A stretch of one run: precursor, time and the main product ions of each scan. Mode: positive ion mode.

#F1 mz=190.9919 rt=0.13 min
80.9449	4
84.9596	4
90.9032	6
90.9478	5
105.9630	9
106.9663	15
113.9645	5
116.9661	40
121.9550	4
121.9649	5
124.9767	7
131.0861	4
131.9295	9
131.9738	6
139.9820	87
145.1011	6
147.9928	17
148.9769	26
149.9407	43
149.9612	7
149.9715	28
150.9358	21
154.9698	5
155.0845	4
166.0033	5
166.9877	35
167.9513	41
167.9764	100
168.9462	61
183.8020	4

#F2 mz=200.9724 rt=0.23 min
82.0139	5
84.0808	5
84.9597	6
86.9927	5
100.0243	20
101.0253	5
102.0219	12
105.0033	13
107.0006	5
110.0084	8
118.0348	9
120.0324	4
128.0192	100
129.0202	30
130.0166	38
131.0191	6
131.9742	6
132.9695	4
134.9986	10
146.0298	24
148.0267	7
162.9939	12
172.9523	4
174.9762	8
176.9808	6
177.9791	10
181.9890	4
185.9854	55
186.9843	50
190.9887	48
191.9897	5
194.9912	7
195.9890	6
197.9920	14
198.9921	4
200.9729	8

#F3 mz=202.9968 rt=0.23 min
82.0138	3
84.0808	5
100.0243	22
101.0252	2
118.0348	9
130.0861	3
138.9636	2
140.0074	1
156.9748	34
156.9968	2
157.9757	2
161.9800	2
168.9838	1
174.9853	28
175.9861	1
179.9914	100
180.9928	7
184.9695	14
185.9706	1
198.0011	39
199.0053	3

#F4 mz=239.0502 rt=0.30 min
80.9479	3
83.0217	18
84.0808	3
96.9215	1
104.9922	3
112.8956	4
114.0663	2
118.0461	6
118.9719	1
118.9848	2
119.0300	4
136.0479	2
136.0569	2
136.9962	15
137.0404	2
143.0411	8
151.0841	1
155.0068	19
156.0077	1
161.0519	100
162.0527	8
162.9976	3
164.9303	3
178.9414	3
179.0180	39
179.0624	56
180.0188	3
180.0630	5
180.8913	4
180.9060	22
180.9876	1
181.0081	6
196.9523	2
197.0285	52
198.0293	5
220.0449	2

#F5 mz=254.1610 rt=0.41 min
70.0653	3
83.0605	7
84.0808	14
86.0965	2
98.0600	2
110.0963	1
114.0662	7
125.0709	3
126.0914	2
127.1230	2
130.0863	4
140.0816	5
142.0862	2
148.1121	2
150.1025	7
154.0865	1
156.0269	1
166.0955	4
166.1337	4
167.1179	8
175.1229	1
192.1009	1
194.1288	17
195.1128	100
196.1162	6
210.1598	1
212.1392	5
237.0849	3
237.1351	5
254.1591	75

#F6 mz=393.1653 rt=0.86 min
114.0659	2
118.0651	2
132.0812	1
144.0808	3
146.0599	18
149.0229	1
159.0915	3
188.0705	100
189.0738	6
189.0877	1
205.0971	28
206.1007	2
218.0426	2

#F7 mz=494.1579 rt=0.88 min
122.0270	10
127.0390	18
144.0807	2
146.0600	20
159.0917	2
164.0375	17
188.0706	100
189.0740	5
205.0972	27
306.0430	4

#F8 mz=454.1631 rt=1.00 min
70.0654	2
86.0600	2
124.0872	1
136.0750	1
144.0808	2
146.0599	22
159.0915	3
170.0596	1
188.0706	100
189.0738	8
204.0436	3
205.0973	29
206.0990	1
278.1486	3

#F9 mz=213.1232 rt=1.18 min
55.0548	12
70.0654	15
72.0810	100
79.0544	8
81.0336	27
81.0701	11
84.0444	12
84.0809	14
86.0603	13
86.0965	5
88.0758	16
93.0699	15
95.0494	8
100.0758	11
105.0700	9
107.0492	11
107.0857	13
114.0546	17
119.0856	8
121.1013	11
125.0233	5
134.0601	24
140.1068	16
149.0602	9
149.0963	25
153.0546	16
153.0911	8
167.0704	21
167.1186	5
168.1022	14
169.0972	14
177.0902	16
195.1017	16
196.0974	9
196.1337	11
213.1252	71

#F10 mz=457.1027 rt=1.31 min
56.9653	2
100.0757	12
105.0334	4
127.0396	1
129.0550	2
129.9544	1
140.1071	2
153.0542	1
192.0331	27
210.0437	100
211.0466	2
217.1544	2
218.0114	2
228.0540	21
236.0229	53
237.0254	2
254.0334	94
255.0358	4
270.0420	2
272.0442	7
278.0446	1
278.1075	1
296.0535	2
327.0644	2
327.1008	25
328.1018	1
341.6524	1
345.1116	5
353.0817	5
371.0908	3
395.1873	1
397.0707	58
398.0745	6
415.0824	19
416.0848	1

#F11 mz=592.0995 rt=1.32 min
105.0335	13
118.0651	50
119.0685	2
130.0650	3
150.9841	2
182.9743	2
194.9971	2
206.9956	3
208.0056	24
209.9845	3
219.0213	3
225.0078	3
226.0158	5
251.9957	3
268.0424	6
282.0444	4
285.0438	2
286.0440	3
296.0584	3
310.0393	11
311.0470	2
323.0459	4
324.0529	4
325.0631	100
326.0663	8
327.0424	6
328.0501	29
329.0534	10
340.0507	11
341.0562	9
342.0642	2
343.0739	19
357.0529	2
369.0541	3
412.0362	3
413.0420	9

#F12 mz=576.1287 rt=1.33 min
56.9652	3
174.0205	2
192.0330	40
193.0362	2
210.0437	100
211.0472	4
218.0113	4
228.0543	18
236.0229	62
237.0261	3
254.0333	96
255.0369	4
272.0436	5
309.0894	1
327.1012	31
328.1045	2
340.0490	1
345.1123	5
353.0806	7
358.0600	2
371.0919	3
397.0707	69
398.0735	6
415.0812	29
416.0837	2

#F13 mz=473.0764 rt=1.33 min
70.0654	1
105.0335	15
118.0651	50
130.0650	2
134.0601	1
150.9840	2
182.9738	2
208.0056	41
209.0079	1
221.9871	1
225.0320	16
226.0158	14
227.9951	1
233.0015	1
250.0278	13
251.0092	3
251.9938	1
268.0409	7
294.0151	2
294.0734	1
310.0404	2
323.0482	1
324.0611	1
325.0631	100
326.0656	6
327.0433	5
328.0501	10
329.0529	2
340.0507	1
341.0570	5
343.0742	18
357.0519	1
413.0424	6

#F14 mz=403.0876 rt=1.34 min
86.0966	1
95.0493	2
105.0335	83
106.0369	3
134.0601	14
141.0181	3
162.0550	14
198.0504	3
209.0817	2
224.0295	100
225.0331	4
227.1398	20
242.0403	3
253.0564	2
282.0706	3
295.1017	13
300.0803	5
339.0927	7
344.0708	9
346.0678	3
383.0821	19
384.0855	2

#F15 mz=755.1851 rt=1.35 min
192.0330	15
210.0438	52
228.0545	10
236.0230	38
254.0335	70
255.0374	2
272.0452	2
327.1008	23
345.1145	4
353.0803	6
358.0597	1
363.0664	1
378.8247	1
397.0708	100
398.0727	10
415.0811	46
416.0836	1
608.0489	1

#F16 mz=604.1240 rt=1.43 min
105.0334	1
118.0651	2
192.0325	2
210.0440	10
228.0542	1
236.0229	7
238.0385	8
246.0082	4
254.0334	11
256.0489	8
264.0175	68
265.0208	3
265.1150	1
282.0279	100
283.0308	4
300.0380	4
325.0638	4
381.0778	4
397.0711	2
425.0653	64
426.0679	6
443.0753	14

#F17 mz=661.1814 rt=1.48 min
96.9319	1
97.9912	5
116.0019	5
130.0507	2
134.0125	7
141.8817	1
142.0181	6
160.0280	8
171.0766	2
188.0385	2
192.0332	7
203.0341	2
206.0486	16
210.0438	3
218.0494	2
224.0600	3
236.0593	2
259.0749	100
260.0569	10
260.0826	2
277.0852	77
287.1005	3
321.0747	7
321.9937	1
326.6985	1
339.0869	3
391.7152	2
438.1346	8
443.0623	1
482.1233	39
483.1271	2

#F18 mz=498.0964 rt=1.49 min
114.0661	8
118.0648	3
130.0501	3
139.0207	2
155.9745	3
157.9902	14
164.9999	3
173.9861	2
175.0163	21
183.9820	2
185.9729	2
200.9963	7
208.0045	15
230.0266	8
232.0415	19
234.0212	100
235.0233	9
241.2736	2
261.0311	3
273.0313	21
274.0394	60
275.0467	70
276.0303	9
276.0544	3
293.0577	86
294.0613	4
307.0364	57
308.0410	2
319.0370	35
320.0405	2
321.1385	2
343.0739	3
374.6555	2
393.0882	2
410.1188	2
411.1007	4

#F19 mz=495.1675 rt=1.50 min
123.0531	1
152.0311	1
229.1184	1
261.1306	9
270.0734	6
272.0446	2
273.0514	1
287.0998	42
288.1033	12
291.0614	1
319.1360	100
320.1384	9
495.1654	9

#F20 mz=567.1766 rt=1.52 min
97.9913	4
116.0019	7
130.0501	3
134.0122	5
142.0173	7
160.0281	13
178.0382	3
188.0375	2
192.0332	11
203.0335	2
206.0488	13
210.0440	4
218.0490	5
224.0591	4
227.0700	4
236.0587	2
248.0588	2
259.0750	100
260.0544	5
260.0833	4
277.0855	76
278.0679	2
278.0944	3
281.0697	2
303.0711	19
312.0699	2
321.0756	3
344.1280	19
345.1140	2
377.1175	2
395.1284	4
435.1211	2
462.1706	2
479.1960	4
523.1868	2
567.1749	7

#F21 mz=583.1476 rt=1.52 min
91.0546	2
130.0497	3
155.0027	1
155.9744	3
157.9898	11
164.9997	4
173.9853	3
175.0160	8
189.9953	2
200.9956	3
208.0056	15
209.0135	1
214.0310	3
230.0260	3
232.0419	20
234.0211	100
235.0237	5
243.0430	5
261.0318	3
273.0314	14
274.0396	46
275.0466	59
276.0270	5
291.0426	3
293.0577	69
294.0623	4
301.0275	2
307.0368	53
308.0407	3
319.0371	27
320.0400	2
360.1005	6
361.0839	12
393.0899	3
411.1004	8
478.1399	2

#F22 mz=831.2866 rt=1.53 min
97.9913	2
116.0017	3
130.0500	1
134.0123	3
142.0174	5
160.0280	10
178.0385	2
188.0376	2
192.0329	8
203.0330	1
206.0487	8
210.0434	3
218.0492	2
224.0592	3
227.0703	4
236.0601	1
248.0600	1
259.0750	100
260.0583	4
260.0788	4
277.0854	77
278.0926	4
303.0651	1
321.0747	2
327.0996	1
344.1281	17
345.1081	3
377.1165	2
395.1274	4
431.1261	1
435.1194	1
462.1702	1
479.1958	5
523.1865	5
567.1761	21
568.1771	3

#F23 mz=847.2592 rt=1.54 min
155.9738	3
157.9896	9
175.0162	7
176.0001	1
186.9797	4
208.0054	9
230.0261	4
232.0422	16
234.0210	76
235.0234	4
243.0421	3
261.0323	3
273.0310	12
274.0393	100
275.0459	66
276.0321	6
291.0422	3
293.0576	69
294.0605	5
307.0368	54
308.0393	4
319.0370	27
360.1001	8
361.0842	12
377.0664	1
393.0881	2
395.0748	1
411.0999	8
436.1304	3
478.1430	6
480.1197	6
481.1233	3
495.1685	5
538.1484	2
539.1558	6
583.1467	7

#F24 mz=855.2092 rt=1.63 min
64.0370	1
97.9912	1
116.0020	2
134.0125	2
142.0174	1
144.0802	2
160.0282	2
188.0385	2
203.0343	1
206.0490	12
206.9890	1
207.0524	1
218.0491	1
224.0594	4
259.0750	100
260.0361	2
260.0590	7
260.0812	3
265.0381	4
277.0857	71
278.0907	2
283.0501	8
287.0994	5
301.0656	4
321.0754	16
339.0865	6
344.9957	5
345.0561	4
363.0060	6
393.0996	1
437.0945	1
467.1478	8
511.1385	14
555.1385	1
591.0946	27
592.0983	2

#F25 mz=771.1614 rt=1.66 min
157.9902	13
173.9842	2
175.0171	8
189.9956	2
200.9954	3
208.0047	13
232.0424	19
234.0212	100
235.0239	3
243.0434	4
259.0766	2
261.0329	6
265.1165	2
273.0315	17
274.0394	54
275.0467	72
276.0291	7
276.0547	2
293.0577	93
294.0605	7
307.0370	67
308.0394	4
319.0366	30
337.0460	2
360.0999	9
361.0847	13
390.9755	2
411.1008	10
460.9636	2
478.1419	3
480.1157	2
495.1719	7
521.1484	2
539.1595	3
565.1434	2
583.1484	7

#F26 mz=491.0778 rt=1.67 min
97.9914	9
116.0018	14
130.0498	7
134.0124	14
159.0437	2
183.8110	1
188.0380	7
203.0341	4
206.0488	27
207.0527	1
218.0491	8
224.0588	8
230.0492	1
236.0594	4
248.0587	3
259.0750	100
260.0570	15
260.0816	3
262.9900	2
265.1172	2
275.0697	1
277.0854	70
278.0667	2
278.0927	1
287.0995	7
303.0629	8
321.0754	37
322.0804	1
327.0325	1
339.0860	14
344.0952	1
373.0363	4
491.0793	6

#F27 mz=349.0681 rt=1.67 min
60.0447	3
61.0400	100
74.9182	2
84.0809	3
85.0284	6
86.0966	3
92.0730	2
97.9914	12
116.0017	20
130.0503	2
131.0490	3
133.0170	3
134.0123	22
134.9247	2
177.0438	4
181.0174	2
188.0382	6
193.2419	2
199.0273	12
206.0489	28
218.0494	12
221.0701	11
224.0605	9
233.0680	2
248.0602	2
259.0749	87
260.0567	13
262.9891	14
277.0856	47
281.0003	12
289.0363	2
291.0728	6
321.0745	4

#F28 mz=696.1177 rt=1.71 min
97.9913	3
116.0016	4
130.0496	4
134.0125	4
172.0908	2
188.0391	2
203.0331	7
206.0485	14
218.0493	4
248.0581	4
259.0749	100
260.0571	14
265.1176	2
277.0553	3
277.0854	79
287.0994	55
305.0106	2
321.0753	45
322.0792	2
339.0861	16
373.0388	3
457.8556	2
491.0802	52
492.0801	7
509.0877	10
556.1953	2

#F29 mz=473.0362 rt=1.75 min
56.0837	4
72.8866	4
104.8739	4
130.0503	7
181.0174	10
199.0276	27
209.1283	5
244.9801	9
262.9890	100
265.1137	5
280.9993	43
303.8012	5
335.0241	7
353.0378	36
371.0498	13
379.9545	4

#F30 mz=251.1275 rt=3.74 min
67.0546	8
79.0544	18
81.0701	18
85.0286	100
91.0543	19
93.0699	21
95.0491	11
95.0857	10
105.0699	18
107.0491	13
107.0857	11
109.0650	7
117.0699	10
119.0856	13
121.0648	13
121.1013	18
123.1169	8
129.0698	9
131.0855	25
133.0651	17
137.0601	9
143.0856	9
145.1013	33
149.0599	18
149.0962	11
159.1168	15
169.1012	22
173.0965	19
187.1119	32
187.1484	7
191.1067	24
205.1225	15
215.1072	23
233.1175	23
233.1528	7
251.1258	71

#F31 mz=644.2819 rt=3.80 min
108.0809	1
109.1009	1
168.1020	14
176.0706	100
177.0739	4
180.1020	56
181.1053	2
257.7244	1
293.1857	12
305.1855	7
352.1027	10

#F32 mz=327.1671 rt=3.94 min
57.0339	1
60.0812	4
85.0285	100
86.0318	7
144.1019	3
165.0911	17
166.0944	4
183.1016	57
184.1050	12
267.1224	14
268.1259	5
327.1686	1

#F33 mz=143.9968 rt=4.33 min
56.9652	13
62.9294	1
70.0128	12
79.0180	100
80.0159	1
81.0145	2
84.9598	23
88.0232	72
90.0196	1
97.0077	2
97.0284	4
98.0599	2
98.0965	3
99.0438	1
102.9701	5
120.0237	4
120.9808	3
121.9661	7
122.0192	15

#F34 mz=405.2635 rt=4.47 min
81.0701	16
84.0809	6
85.0649	9
93.0699	10
95.0855	16
97.0647	47
99.0439	9
107.0856	10
119.0854	12
121.1011	13
123.0804	11
123.1171	10
135.1168	9
137.1323	5
145.1015	14
147.1166	6
159.1168	10
161.1332	9
179.1429	5
183.1170	6
199.1485	5
202.1083	8
209.1325	42
227.1430	19
241.1582	14
268.1817	20
293.1904	12
311.2003	14
315.2102	5
333.2200	34
351.2318	53
369.2425	100
370.2459	11
386.3153	11
387.2534	11
405.2670	77

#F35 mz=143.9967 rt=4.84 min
56.9652	12
61.0075	1
62.9295	1
70.0128	11
79.0180	100
80.0160	2
81.0144	3
84.9598	17
88.0232	69
89.0211	1
90.0196	2
91.0279	1
97.0076	1
97.0284	4
98.0600	1
98.0962	2
102.9702	5
120.0234	1
120.9807	2
121.9662	7
122.0192	10

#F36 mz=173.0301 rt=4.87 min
90.9032	11
99.0031	9
107.9502	1
109.0650	2
109.1008	1
113.9636	2
122.0192	61
125.9609	1
127.0750	1
130.9663	2
131.9297	8
132.0037	17
137.0599	1
148.9774	8
149.9404	30
150.0142	100
155.0700	4
167.9508	2
173.0300	2

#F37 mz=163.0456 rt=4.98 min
80.9451	10
84.9598	41
98.0236	5
98.9552	3
99.1282	2
100.0243	14
102.9704	6
104.9659	2
105.0336	47
107.0858	3
116.9662	34
116.9967	5
118.0344	3
120.9808	6
122.0193	5
122.0592	3
128.0229	3
131.9742	3
135.0071	11
138.0340	5
138.9855	3
139.0291	10
139.9821	81
140.0297	100
140.9819	4
141.0249	26
163.0461	63

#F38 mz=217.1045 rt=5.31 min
56.0319	4
58.9298	4
74.9313	7
98.9862	11
116.0016	7
116.9971	9
128.9506	8
135.0078	24
151.9376	9
151.9786	5
152.9736	60
153.9363	12
169.9886	6
170.9843	44
171.9861	6
176.9719	33
194.9834	8
200.0802	5
209.0924	5
217.1044	100

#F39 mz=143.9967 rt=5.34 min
56.9652	12
61.0075	1
62.9294	2
70.0128	12
79.0180	100
80.0159	2
81.0143	2
84.9597	11
88.0231	67
89.0208	1
90.0194	2
91.0281	1
97.0284	3
98.0600	1
98.0965	1
102.9702	3
120.9808	1
121.9661	12
122.0191	7

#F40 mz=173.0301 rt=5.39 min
90.9032	16
99.0030	9
109.0649	2
113.9637	1
122.0192	65
125.9612	1
127.0756	2
130.9661	4
131.9298	14
131.9742	2
132.0036	18
137.0595	2
148.9770	6
149.9403	47
150.0142	100
155.0702	2
167.9507	4
173.0298	2

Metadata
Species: Homo sapiens
Acquired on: Q Exactive
Study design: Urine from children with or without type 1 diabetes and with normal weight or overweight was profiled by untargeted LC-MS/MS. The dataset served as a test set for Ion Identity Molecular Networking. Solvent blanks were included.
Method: C18 RP-UHPLC, positive mode, Q Exactive
Material: urine
Data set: IIN - Seed Urine Data
